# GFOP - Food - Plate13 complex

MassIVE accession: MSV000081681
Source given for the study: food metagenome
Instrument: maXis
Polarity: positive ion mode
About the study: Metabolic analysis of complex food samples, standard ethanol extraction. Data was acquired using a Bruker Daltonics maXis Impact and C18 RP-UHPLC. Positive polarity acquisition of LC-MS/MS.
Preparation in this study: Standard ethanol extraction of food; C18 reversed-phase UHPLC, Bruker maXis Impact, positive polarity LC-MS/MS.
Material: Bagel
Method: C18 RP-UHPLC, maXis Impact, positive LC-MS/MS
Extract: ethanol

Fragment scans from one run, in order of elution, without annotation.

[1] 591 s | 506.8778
{"data": [[203.0511, 37], [289.1609, 51], [365.1038, 100], [505.3310, 31]]}

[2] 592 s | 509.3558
{"data": [[506.3610, 8], [507.3410, 6], [509.3542, 100]]}

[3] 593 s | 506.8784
{"data": [[203.0537, 21], [365.1034, 100], [505.3325, 24]]}

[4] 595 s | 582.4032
{"data": [[365.1071, 3], [377.2140, 5], [558.0115, 6], [582.4015, 100]]}

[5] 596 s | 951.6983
{"data": [[184.0745, 18], [305.9790, 2], [625.5109, 2], [749.5056, 3], [750.5121, 2], [782.5606, 2], [786.6025, 5], [787.6005, 4], [808.5805, 11], [809.5866, 6], [810.5824, 3], [908.5372, 2], [949.7280, 2], [951.6964, 100]]}

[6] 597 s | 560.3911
{"data": [[333.1882, 5], [560.3886, 100]]}

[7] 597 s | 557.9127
{"data": [[289.1656, 42], [333.1878, 100]]}

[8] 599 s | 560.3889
{"data": [[289.1636, 4], [333.1887, 5], [365.1044, 3], [389.2084, 3], [505.3299, 2], [557.4340, 2], [560.3894, 100]]}

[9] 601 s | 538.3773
{"data": [[203.0549, 2], [282.2827, 3], [289.1644, 2], [506.3496, 3], [536.6162, 14], [538.3768, 100]]}

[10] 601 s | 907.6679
{"data": [[184.0722, 4], [283.0168, 6], [283.9958, 2], [303.9857, 2], [305.9807, 38], [306.9808, 8], [502.3338, 2], [603.5286, 2], [629.5469, 3], [630.5427, 2], [786.6151, 2], [907.6691, 100]]}

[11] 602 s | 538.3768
{"data": [[184.0751, 2], [282.2798, 4], [283.2814, 2], [289.1670, 4], [399.2690, 2], [506.3624, 2], [536.6135, 16], [538.3775, 100]]}

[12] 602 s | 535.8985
{"data": [[203.0515, 37], [282.2812, 54], [289.1609, 38], [365.1073, 100], [399.2692, 26], [505.3390, 22]]}
